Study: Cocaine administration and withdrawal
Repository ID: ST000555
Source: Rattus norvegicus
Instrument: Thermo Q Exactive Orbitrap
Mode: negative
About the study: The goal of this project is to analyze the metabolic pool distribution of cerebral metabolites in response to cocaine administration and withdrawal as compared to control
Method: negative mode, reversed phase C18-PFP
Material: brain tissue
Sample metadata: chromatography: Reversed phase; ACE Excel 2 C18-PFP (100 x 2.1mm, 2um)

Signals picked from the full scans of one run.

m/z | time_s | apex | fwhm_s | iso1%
752.7 | 353 | 7.1e3 | 2 | -
617.7 | 353 | 6.5e3 | 5 | -
592.8 | 353 | 6.1e3 | 5 | -
596.0 | 354 | 3.1e4 | 2 | 33
368.4 | 354 | 2.9e4 | 2 | -
957.3 | 354 | 2.5e4 | 4 | -
582.2 | 354 | 2.0e4 | 3 | 56
621.7 | 354 | 1.7e4 | 17 | -
433.4 | 354 | 1.5e4 | 5 | -
143.1 | 354 | 1.5e4 | 10 | -
969.6 | 354 | 1.1e4 | 5 | -
523.4 | 354 | 1.0e4 | 4 | 42
990.8 | 354 | 9.8e3 | 3 | -
823.6 | 354 | 9.3e3 | 2 | -
326.4 | 354 | 8.6e3 | 4 | -
644.7 | 354 | 7.3e3 | 3 | -
187.1 | 354 | 5.8e3 | 16 | -
384.5 | 354 | 5.4e3 | 3 | -
250.3 | 354 | 5.1e3 | 4 | -
884.2 | 354 | 2.1e4 | 12 | -
954.3 | 354 | 1.8e4 | 6 | -
638.4 | 354 | 1.3e4 | 4 | -
87.0 | 354 | 9.6e3 | 3 | -
555.7 | 354 | 8.4e3 | 3 | -
167.0 | 354 | 7.0e3 | 4 | -
826.7 | 355 | 1.6e4 | 2 | -
382.3 | 355 | 1.5e4 | 3 | -
939.5 | 355 | 1.0e4 | 4 | -
387.3 | 355 | 6.5e3 | 8 | -
798.5 | 355 | 6.1e3 | 4 | -
951.3 | 355 | 5.6e3 | 6 | -
556.2 | 355 | 2.9e4 | 3 | 31
337.4 | 355 | 2.7e4 | 2 | -
392.6 | 355 | 2.1e4 | 11 | -
911.3 | 355 | 1.7e4 | 19 | -
961.0 | 355 | 1.6e4 | 3 | -
952.2 | 355 | 1.5e4 | 7 | -
978.0 | 355 | 1.3e4 | 2 | -
937.3 | 355 | 1.3e4 | 8 | -
882.7 | 355 | 1.1e4 | 12 | -
692.6 | 355 | 1.1e4 | 8 | -
241.2 | 355 | 8.9e3 | 2 | -
595.4 | 355 | 7.7e3 | 4 | -
999.7 | 355 | 7.1e3 | 6 | -
983.1 | 355 | 6.9e3 | 4 | -
963.1 | 355 | 6.4e3 | 10 | -
335.4 | 355 | 6.3e3 | 6 | -
804.9 | 355 | 5.7e3 | 8 | -
788.6 | 355 | 5.3e3 | 6 | -
309.4 | 355 | 2.4e4 | 7 | -
959.6 | 355 | 2.2e4 | 8 | -
924.0 | 355 | 1.8e4 | 13 | 54
433.1 | 355 | 1.7e4 | 2 | -
985.5 | 355 | 1.7e4 | 6 | -
640.3 | 355 | 1.1e4 | 6 | 52
795.4 | 355 | 1.0e4 | 4 | -
829.8 | 355 | 9.2e3 | 5 | -
881.8 | 355 | 7.9e3 | 4 | -
341.2 | 355 | 7.8e3 | 2 | -
336.4 | 355 | 7.3e3 | 3 | -
821.4 | 355 | 6.6e3 | 5 | -
681.4 | 355 | 6.3e3 | 6 | -
155.0 | 355 | 5.9e3 | 4 | -
734.6 | 355 | 5.5e3 | 7 | -
683.5 | 355 | 5.5e3 | 10 | -
784.6 | 355 | 5.3e3 | 5 | -
399.1 | 355 | 5.3e3 | 2 | -
658.7 | 356 | 2.4e4 | 16 | -
883.0 | 356 | 1.9e4 | 6 | -
992.9 | 356 | 1.3e4 | 22 | -
920.3 | 356 | 1.1e4 | 2 | -
919.1 | 356 | 1.1e4 | 13 | -
402.3 | 356 | 8.4e3 | 5 | -
997.3 | 356 | 6.2e3 | 4 | -
955.4 | 356 | 2.1e4 | 8 | -
913.6 | 356 | 1.9e4 | 4 | -
973.5 | 356 | 1.3e4 | 3 | 55
254.7 | 356 | 9.4e3 | 3 | -
838.5 | 356 | 8.8e3 | 9 | -
700.9 | 356 | 8.5e3 | 6 | -
950.1 | 356 | 7.8e3 | 2 | -
243.2 | 356 | 5.3e3 | 2 | -
493.5 | 356 | 5.2e3 | 11 | -
643.7 | 356 | 4.9e3 | 7 | -
944.2 | 357 | 1.8e4 | 6 | 81
851.6 | 357 | 1.6e4 | 7 | -
924.2 | 357 | 1.2e4 | 12 | 82
791.6 | 357 | 1.2e4 | 6 | -
774.7 | 357 | 1.0e4 | 7 | -
352.4 | 357 | 9.3e3 | 3 | -
796.0 | 357 | 8.2e3 | 4 | -
512.3 | 357 | 7.1e3 | 4 | -
989.7 | 357 | 6.5e3 | 4 | -
763.5 | 357 | 6.1e3 | 10 | -
956.0 | 357 | 2.7e4 | 8 | -
622.8 | 357 | 2.5e4 | 3 | -
639.0 | 357 | 1.7e4 | 7 | -
971.3 | 357 | 1.3e4 | 2 | -
709.0 | 357 | 9.6e3 | 3 | -
419.5 | 357 | 9.1e3 | 5 | -
868.2 | 357 | 7.6e3 | 5 | -
293.2 | 357 | 7.5e3 | 9 | -
745.3 | 357 | 6.7e3 | 4 | -
541.2 | 357 | 5.6e3 | 5 | -
814.6 | 357 | 5.4e3 | 6 | -
575.6 | 357 | 5.2e3 | 4 | -
981.0 | 358 | 2.2e4 | 5 | -
859.5 | 358 | 1.7e4 | 5 | -
299.2 | 358 | 1.6e4 | 4 | 29
976.5 | 358 | 1.5e4 | 7 | 50
637.2 | 358 | 1.5e4 | 3 | -
927.6 | 358 | 1.4e4 | 5 | -
719.6 | 358 | 1.2e4 | 23 | 32
213.2 | 358 | 1.1e4 | 8 | -
996.2 | 358 | 1.1e4 | 3 | -
854.6 | 358 | 1.0e4 | 3 | -
418.5 | 358 | 1.0e4 | 3 | -
394.8 | 358 | 1.0e4 | 5 | -
764.7 | 358 | 7.8e3 | 6 | -
713.8 | 358 | 7.3e3 | 5 | -
923.2 | 358 | 7.2e3 | 5 | -
657.6 | 358 | 7.2e3 | 12 | -
399.5 | 358 | 5.1e3 | 3 | -
375.6 | 358 | 5.0e3 | 4 | -
408.7 | 358 | 3.1e4 | 2 | -
729.8 | 358 | 1.7e4 | 4 | -
410.3 | 358 | 1.6e4 | 4 | -
992.1 | 358 | 1.3e4 | 12 | -
940.2 | 358 | 1.2e4 | 3 | -
384.7 | 358 | 1.0e4 | 4 | -
364.4 | 358 | 9.4e3 | 6 | -
709.5 | 358 | 9.3e3 | 4 | -
394.3 | 358 | 8.1e3 | 4 | -
407.3 | 358 | 7.6e3 | 7 | -
425.3 | 358 | 7.1e3 | 7 | -
619.0 | 358 | 6.8e3 | 5 | -
794.4 | 358 | 6.6e3 | 6 | -
250.9 | 358 | 6.4e3 | 3 | -
625.3 | 358 | 6.3e3 | 10 | -
697.7 | 358 | 6.2e3 | 9 | -
815.9 | 358 | 6.0e3 | 4 | -
158.2 | 358 | 5.6e3 | 12 | -
739.7 | 358 | 5.5e3 | 3 | -
472.8 | 358 | 5.4e3 | 3 | -
754.6 | 358 | 5.2e3 | 6 | -
674.8 | 359 | 1.6e4 | 20 | -
975.7 | 359 | 1.5e4 | 1 | -
954.6 | 359 | 1.4e4 | 6 | -
970.7 | 359 | 1.4e4 | 1 | -
943.0 | 359 | 1.3e4 | 8 | -
665.4 | 359 | 1.1e4 | 4 | -
879.2 | 359 | 1.0e4 | 6 | -
742.7 | 359 | 9.9e3 | 6 | 75
908.2 | 359 | 8.8e3 | 3 | 80
705.4 | 359 | 5.6e3 | 4 | -
520.6 | 359 | 5.4e3 | 7 | -
652.7 | 359 | 5.4e3 | 10 | -
681.7 | 359 | 5.0e3 | 4 | -
978.9 | 359 | 3.1e4 | 7 | -
966.6 | 359 | 2.6e4 | 3 | 47
884.7 | 359 | 2.2e4 | 2 | -
581.6 | 359 | 1.8e4 | 4 | -
282.7 | 359 | 1.6e4 | 4 | -
977.7 | 359 | 1.4e4 | 14 | -
692.2 | 359 | 1.2e4 | 2 | -
604.5 | 359 | 8.8e3 | 4 | 56
988.0 | 359 | 8.8e3 | 4 | -
801.2 | 359 | 8.2e3 | 7 | -
922.4 | 359 | 7.8e3 | 6 | -
577.6 | 359 | 7.2e3 | 3 | -
708.6 | 359 | 6.4e3 | 5 | -
593.7 | 359 | 5.5e3 | 3 | -
355.3 | 359 | 3.0e4 | 2 | 25
311.3 | 359 | 1.8e4 | 4 | -
913.3 | 359 | 1.7e4 | 10 | -
452.4 | 359 | 1.6e4 | 3 | -
566.3 | 359 | 1.3e4 | 4 | 32
933.0 | 359 | 9.5e3 | 4 | -
429.0 | 359 | 9.5e3 | 2 | -
701.7 | 359 | 8.4e3 | 6 | -
453.5 | 359 | 7.9e3 | 3 | -
603.6 | 359 | 7.0e3 | 3 | -
686.9 | 359 | 5.4e3 | 5 | -
395.5 | 360 | 3.2e4 | 3 | -
945.0 | 360 | 1.4e4 | 4 | -
685.4 | 360 | 1.1e4 | 4 | -
935.9 | 360 | 1.1e4 | 4 | -
855.4 | 360 | 9.2e3 | 6 | -
435.4 | 360 | 8.8e3 | 3 | -
813.7 | 360 | 8.0e3 | 6 | 66
637.7 | 360 | 7.6e3 | 14 | -
950.7 | 360 | 6.0e3 | 4 | -
738.4 | 360 | 5.1e3 | 4 | -
850.4 | 360 | 3.3e4 | 24 | -
714.6 | 360 | 1.1e4 | 11 | -
977.2 | 360 | 1.1e4 | 5 | -
931.9 | 360 | 9.2e3 | 4 | -
650.8 | 360 | 8.7e3 | 12 | -
785.8 | 360 | 8.2e3 | 6 | -
385.0 | 360 | 7.7e3 | 2 | -
